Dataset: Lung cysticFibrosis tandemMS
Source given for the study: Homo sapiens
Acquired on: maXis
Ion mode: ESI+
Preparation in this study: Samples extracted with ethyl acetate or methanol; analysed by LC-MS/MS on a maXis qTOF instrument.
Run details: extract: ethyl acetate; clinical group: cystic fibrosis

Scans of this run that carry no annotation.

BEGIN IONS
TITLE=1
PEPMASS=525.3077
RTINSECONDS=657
184.894 86
199.906 45
210.126 41
224.089 50
259.191 43
261.969 52
311.203 59
410.946 43
424.888 63
455.249 46
455.305 100
484.186 50
507.415 42
522.350 47
END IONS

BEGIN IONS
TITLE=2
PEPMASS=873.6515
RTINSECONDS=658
121.108 10
146.981 10
226.951 33
227.954 17
265.960 17
294.941 10
315.156 11
441.297 64
442.299 32
455.312 100
456.324 47
749.506 14
869.552 13
871.583 11
END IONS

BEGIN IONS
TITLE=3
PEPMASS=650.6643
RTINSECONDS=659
242.922 16
253.274 16
264.268 100
265.275 21
282.279 11
472.280 10
630.617 14
631.625 13
632.630 39
633.637 28
647.388 14
647.455 15
648.472 21
648.569 12
END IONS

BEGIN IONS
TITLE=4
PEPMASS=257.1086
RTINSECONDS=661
120.989 61
121.932 90
136.021 71
160.105 71
166.902 66
167.082 100
171.133 76
187.060 88
189.089 76
205.112 71
215.150 64
237.225 93
240.148 71
255.164 92
END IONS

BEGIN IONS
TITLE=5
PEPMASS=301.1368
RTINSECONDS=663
106.062 60
107.074 69
158.877 79
186.885 82
209.000 91
235.100 91
241.161 82
277.869 73
282.284 100
283.174 63
285.236 67
285.273 78
299.110 69
299.152 75
END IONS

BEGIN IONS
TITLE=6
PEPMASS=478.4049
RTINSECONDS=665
101.943 39
127.145 37
141.164 39
192.045 36
289.181 39
293.173 70
318.681 37
341.052 39
341.213 44
446.791 43
454.071 36
459.338 37
475.295 44
476.354 100
END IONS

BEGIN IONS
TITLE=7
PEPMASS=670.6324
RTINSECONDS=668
226.951 34
265.965 32
283.268 21
294.942 21
362.926 29
401.934 33
430.907 24
469.928 22
537.911 26
641.868 18
667.400 100
667.528 34
668.405 50
668.494 24
END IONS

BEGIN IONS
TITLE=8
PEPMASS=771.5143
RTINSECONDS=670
128.953 17
146.982 20
158.966 18
184.075 36
226.951 100
362.926 46
375.941 17
430.908 47
465.018 17
498.905 30
545.326 20
546.334 22
702.858 23
769.623 35
END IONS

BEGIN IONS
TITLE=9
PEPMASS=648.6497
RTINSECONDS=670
95.094 7
147.119 8
252.768 7
253.275 7
264.268 100
265.276 11
282.281 14
283.276 10
468.254 7
630.621 35
631.616 33
632.633 29
633.639 12
645.342 11
END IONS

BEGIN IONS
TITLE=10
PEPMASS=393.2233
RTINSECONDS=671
150.976 70
151.095 81
183.900 100
241.185 81
251.177 70
256.977 70
265.961 83
346.270 95
354.298 73
391.061 78
391.157 71
391.189 81
391.234 79
391.264 79
END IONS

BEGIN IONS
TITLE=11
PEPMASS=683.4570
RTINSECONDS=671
158.959 57
226.954 54
239.092 53
258.161 61
275.140 59
300.995 59
347.163 55
368.961 62
381.194 59
517.332 55
613.339 66
615.493 100
679.521 54
681.388 85
END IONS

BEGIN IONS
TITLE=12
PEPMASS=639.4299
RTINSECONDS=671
158.958 63
203.069 56
277.077 62
284.266 60
311.291 56
347.181 62
362.925 58
469.232 57
505.871 58
556.279 58
569.306 100
570.484 65
597.326 61
637.403 76
END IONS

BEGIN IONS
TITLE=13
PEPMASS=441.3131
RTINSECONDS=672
127.038 29
140.916 29
265.953 28
270.144 29
315.167 34
335.691 38
377.200 31
391.187 29
399.263 30
436.902 38
438.202 32
438.243 100
438.813 31
439.334 81
END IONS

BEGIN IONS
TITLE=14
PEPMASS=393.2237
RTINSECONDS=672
128.139 49
129.983 43
133.072 57
149.026 44
158.967 53
197.159 59
197.975 51
208.756 49
255.121 60
271.929 47
285.099 51
375.356 45
391.125 49
391.194 100
END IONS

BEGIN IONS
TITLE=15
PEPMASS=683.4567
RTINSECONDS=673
109.102 64
129.983 58
201.987 57
216.920 59
256.167 52
263.132 64
317.216 59
359.013 53
363.923 62
385.241 64
483.343 59
508.986 53
615.492 83
681.476 100
END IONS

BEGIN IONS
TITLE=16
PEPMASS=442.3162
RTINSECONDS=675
146.011 40
156.073 48
160.874 42
165.162 48
179.140 48
199.100 100
216.100 48
239.985 42
289.313 47
306.900 47
372.215 43
438.209 42
439.269 44
439.325 47
END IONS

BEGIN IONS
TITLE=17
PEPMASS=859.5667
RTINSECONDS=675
146.993 33
158.964 44
218.925 27
226.949 100
294.934 26
427.277 40
430.905 38
441.293 46
520.527 26
553.884 29
563.477 31
681.494 28
812.815 30
857.557 30
END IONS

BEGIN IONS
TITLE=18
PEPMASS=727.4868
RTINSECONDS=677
158.971 80
181.081 76
191.113 74
212.059 58
225.802 58
226.950 100
302.858 64
472.906 62
493.269 64
501.312 68
529.223 61
619.436 60
683.661 73
725.425 75
END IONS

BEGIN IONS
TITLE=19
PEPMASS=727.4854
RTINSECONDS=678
141.084 68
158.962 93
198.202 79
226.954 74
368.877 70
384.959 78
445.917 76
459.274 72
459.892 75
529.314 83
589.483 76
601.495 74
661.465 100
725.540 72
END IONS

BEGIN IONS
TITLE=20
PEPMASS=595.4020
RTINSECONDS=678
142.940 81
153.048 67
199.088 67
252.877 69
255.925 82
276.154 72
300.757 75
372.170 81
391.911 100
446.371 86
502.756 68
525.295 82
530.808 74
565.022 72
END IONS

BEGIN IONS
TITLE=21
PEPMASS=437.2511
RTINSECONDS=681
165.019 91
180.148 81
191.147 84
210.193 100
221.782 98
226.952 84
265.138 77
284.891 75
309.284 93
328.084 98
376.189 81
426.445 75
435.277 89
435.477 97
END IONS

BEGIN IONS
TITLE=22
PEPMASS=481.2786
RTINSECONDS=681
166.086 26
170.092 27
209.035 24
214.113 26
329.957 28
331.179 30
411.210 25
441.296 100
441.355 26
442.301 53
442.371 38
446.292 34
464.385 24
479.370 52
END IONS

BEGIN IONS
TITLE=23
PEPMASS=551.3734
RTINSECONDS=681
128.062 40
130.158 42
140.079 48
265.966 39
293.109 42
305.159 40
324.132 40
330.951 38
401.369 41
441.288 38
481.259 91
482.265 64
503.252 43
549.329 100
END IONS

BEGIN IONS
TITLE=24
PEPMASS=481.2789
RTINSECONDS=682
168.108 30
259.115 25
280.976 27
410.077 29
411.241 28
411.718 22
419.269 24
437.260 25
441.296 100
442.295 25
454.665 27
474.804 24
478.749 25
479.355 22
END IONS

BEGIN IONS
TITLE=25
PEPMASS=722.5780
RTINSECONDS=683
184.081 30
226.952 55
265.963 42
277.038 29
291.233 27
304.260 28
311.924 36
362.918 43
567.978 33
588.423 28
589.481 100
590.493 36
719.409 27
719.494 30
END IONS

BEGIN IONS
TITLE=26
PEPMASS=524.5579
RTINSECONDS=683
171.139 21
250.897 21
256.268 22
268.300 100
311.193 20
326.317 20
339.661 22
363.199 20
388.967 19
455.251 22
506.525 26
521.250 26
522.245 22
522.597 40
END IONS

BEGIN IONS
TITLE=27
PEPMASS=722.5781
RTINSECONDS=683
133.097 52
184.075 85
226.957 69
247.223 42
292.234 44
303.021 47
335.155 42
351.234 42
362.914 42
430.917 56
447.901 70
589.478 100
590.473 44
678.386 42
END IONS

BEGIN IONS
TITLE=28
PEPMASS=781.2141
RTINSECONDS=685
102.066 42
132.987 65
158.967 41
184.073 66
226.953 86
372.111 42
446.119 50
559.234 40
620.184 40
644.589 43
670.612 53
671.620 56
779.033 44
779.519 100
END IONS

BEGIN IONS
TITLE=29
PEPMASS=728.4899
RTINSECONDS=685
184.078 42
184.099 52
215.063 44
226.949 100
232.976 43
295.200 45
362.917 47
433.374 49
455.318 44
541.898 52
589.486 45
724.572 45
726.225 49
726.450 45
END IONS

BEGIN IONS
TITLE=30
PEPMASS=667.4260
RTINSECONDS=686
133.104 62
165.011 64
165.075 62
168.887 64
226.952 78
263.233 64
265.963 57
272.194 72
283.277 69
362.925 100
396.259 60
634.881 92
637.369 66
665.601 73
END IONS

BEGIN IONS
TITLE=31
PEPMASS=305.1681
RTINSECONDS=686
142.043 30
191.179 43
221.038 48
257.264 32
303.101 100
303.137 48
303.186 33
END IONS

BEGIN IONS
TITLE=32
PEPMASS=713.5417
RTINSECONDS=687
129.987 28
236.986 22
316.020 20
436.241 19
498.324 20
552.317 22
586.349 18
589.475 31
644.599 21
645.587 22
684.806 21
710.487 19
711.426 100
711.580 22
END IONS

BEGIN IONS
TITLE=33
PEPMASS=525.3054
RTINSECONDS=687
256.257 73
257.270 79
265.965 64
267.176 73
268.298 100
395.369 69
455.307 64
455.755 61
463.419 63
493.306 63
522.587 72
523.289 93
523.399 66
523.605 77
END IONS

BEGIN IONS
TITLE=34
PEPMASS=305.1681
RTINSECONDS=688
113.060 17
160.972 53
260.779 24
272.946 24
275.744 19
294.749 21
296.107 17
303.102 100
303.138 70
303.180 25
303.223 18
END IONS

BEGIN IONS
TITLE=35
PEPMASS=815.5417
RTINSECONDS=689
158.958 38
184.075 100
216.925 39
226.952 61
265.962 45
365.153 42
366.908 42
455.305 39
461.221 46
504.873 47
577.519 42
786.040 39
813.610 70
813.677 43
END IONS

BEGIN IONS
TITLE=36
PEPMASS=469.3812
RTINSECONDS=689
122.091 29
129.987 35
203.108 33
217.101 30
226.950 55
265.963 100
266.961 35
271.112 33
336.987 32
337.142 43
350.757 31
430.372 30
462.007 30
467.241 36
END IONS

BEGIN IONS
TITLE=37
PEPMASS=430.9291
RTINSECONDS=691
135.083 8
143.085 8
149.021 7
151.127 7
158.962 32
165.091 13
211.078 8
219.140 14
225.085 7
226.951 100
311.297 7
429.249 12
429.318 20
429.375 32
END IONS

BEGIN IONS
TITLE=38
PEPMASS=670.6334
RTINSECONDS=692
158.960 39
197.974 31
221.976 30
226.953 77
265.964 49
401.939 42
469.920 32
502.899 30
515.880 29
628.645 30
637.882 31
667.400 100
668.410 88
669.044 32
END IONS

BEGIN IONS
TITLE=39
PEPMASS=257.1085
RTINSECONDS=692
132.987 47
153.852 57
154.118 66
167.081 100
188.081 53
195.125 45
239.150 52
255.063 52
END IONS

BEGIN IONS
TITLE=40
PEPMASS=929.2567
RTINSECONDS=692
148.061 23
152.043 27
197.972 23
224.074 25
226.952 54
239.960 23
283.052 42
336.923 41
341.009 38
355.070 100
358.063 24
430.938 23
446.123 33
926.263 27
END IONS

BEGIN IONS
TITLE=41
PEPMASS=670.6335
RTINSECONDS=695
158.966 58
178.164 24
226.952 22
265.975 24
268.247 24
333.943 24
390.157 27
430.918 38
469.922 29
516.885 26
599.560 24
615.492 25
667.395 100
668.407 72
END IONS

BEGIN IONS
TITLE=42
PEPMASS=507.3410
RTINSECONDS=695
129.994 67
165.014 63
209.947 62
247.120 64
267.108 65
276.154 66
421.216 72
434.245 66
437.236 73
437.353 62
458.291 65
459.223 70
504.323 100
505.325 90
END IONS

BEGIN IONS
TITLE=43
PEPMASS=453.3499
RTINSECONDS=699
94.879 6
177.119 6
187.036 100
188.037 16
206.054 7
227.930 6
239.141 6
330.159 5
369.206 6
393.196 6
418.988 6
419.758 6
443.514 6
451.243 8
END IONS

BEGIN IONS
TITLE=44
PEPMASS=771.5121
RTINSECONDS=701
175.157 40
184.078 43
194.997 37
200.229 40
226.955 94
362.924 42
411.302 37
430.907 44
498.905 62
566.886 83
634.881 80
652.542 65
768.494 43
769.637 100
END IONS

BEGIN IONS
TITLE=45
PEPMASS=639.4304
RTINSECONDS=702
121.016 51
147.080 45
158.962 46
202.162 60
366.378 43
463.697 42
523.863 46
553.306 44
569.312 100
572.557 48
580.155 43
595.484 45
618.618 56
636.425 43
END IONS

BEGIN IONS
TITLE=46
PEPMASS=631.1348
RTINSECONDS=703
158.964 29
226.952 48
266.286 15
294.946 18
362.929 31
430.915 100
457.869 14
497.414 16
550.266 15
571.329 16
600.637 17
617.428 22
627.373 26
628.489 13
END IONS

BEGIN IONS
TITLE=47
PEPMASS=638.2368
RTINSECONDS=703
158.965 52
198.990 22
226.953 100
250.257 34
362.927 39
364.929 18
366.377 21
420.883 26
430.918 55
500.992 18
569.301 29
597.725 20
634.456 33
635.126 28
END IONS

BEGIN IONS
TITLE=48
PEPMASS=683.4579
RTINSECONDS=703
147.996 21
215.092 22
236.038 21
291.228 19
361.275 22
372.958 20
613.355 44
615.494 100
616.497 38
616.568 23
617.499 21
619.397 21
635.643 19
681.421 35
END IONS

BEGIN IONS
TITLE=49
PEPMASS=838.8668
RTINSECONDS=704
158.965 27
184.071 20
218.026 12
226.952 100
226.987 12
362.919 13
498.903 23
566.887 33
634.876 29
702.856 22
769.620 21
770.630 25
771.486 15
810.644 12
END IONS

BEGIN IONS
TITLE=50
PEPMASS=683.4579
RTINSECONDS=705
149.043 13
227.953 12
274.161 14
312.183 13
371.365 13
613.340 19
615.496 100
616.497 78
617.507 17
643.588 12
650.952 14
681.413 18
681.559 12
681.790 11
END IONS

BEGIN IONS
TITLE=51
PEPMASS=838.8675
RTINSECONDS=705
158.961 16
226.951 100
245.948 13
362.918 22
401.955 12
430.917 16
498.897 15
566.888 28
634.876 44
702.863 20
769.632 20
770.639 12
770.849 20
771.483 21
END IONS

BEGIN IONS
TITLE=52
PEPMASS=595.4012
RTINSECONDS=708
199.088 53
213.121 67
226.956 100
256.970 60
281.175 58
337.282 62
369.233 53
415.249 61
509.259 52
525.288 93
526.292 89
531.001 55
531.111 59
575.515 85
END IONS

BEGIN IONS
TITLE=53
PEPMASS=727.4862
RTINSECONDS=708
129.991 86
165.095 87
220.134 89
226.950 100
265.961 92
362.929 73
566.883 87
593.884 76
597.375 77
660.382 79
663.356 70
680.663 80
723.492 87
724.559 96
END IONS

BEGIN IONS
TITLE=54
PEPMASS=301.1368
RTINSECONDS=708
129.052 59
150.929 49
165.012 58
184.894 58
186.882 43
243.117 40
265.890 44
299.103 40
299.141 100
299.181 49
299.217 54
END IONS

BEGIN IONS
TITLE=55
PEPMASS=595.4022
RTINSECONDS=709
158.967 37
201.115 36
249.182 36
337.147 37
362.928 35
429.366 84
509.271 64
524.653 39
525.292 100
549.404 37
563.823 41
570.361 38
572.953 36
593.550 39
END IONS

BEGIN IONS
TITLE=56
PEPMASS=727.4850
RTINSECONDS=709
158.965 46
184.075 79
226.953 73
312.237 54
430.939 46
469.310 59
491.561 50
498.906 42
519.924 57
566.187 48
591.588 50
680.020 48
724.521 84
725.413 100
END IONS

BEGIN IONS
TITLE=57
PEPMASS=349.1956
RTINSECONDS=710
103.043 24
105.910 34
129.985 29
147.005 28
190.770 28
197.978 27
239.237 29
280.259 29
283.854 25
285.741 30
318.373 25
321.197 25
347.165 100
347.230 28
END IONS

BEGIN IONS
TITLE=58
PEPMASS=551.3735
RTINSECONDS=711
111.018 48
142.062 49
153.139 48
243.120 41
254.153 51
259.115 46
285.092 42
423.324 49
425.229 52
464.238 47
481.258 100
503.249 42
549.277 41
549.333 88
END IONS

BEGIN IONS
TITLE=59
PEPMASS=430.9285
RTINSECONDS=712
158.966 16
159.969 6
165.090 7
177.092 9
226.951 100
227.959 7
231.100 6
244.957 5
322.196 6
362.930 13
363.148 5
429.279 10
429.316 24
429.370 24
END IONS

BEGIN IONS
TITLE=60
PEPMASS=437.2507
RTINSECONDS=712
168.058 92
181.043 78
219.025 75
226.948 83
232.982 71
288.153 92
300.984 83
362.186 100
364.200 78
381.330 79
399.132 73
427.373 92
434.252 97
435.190 83
END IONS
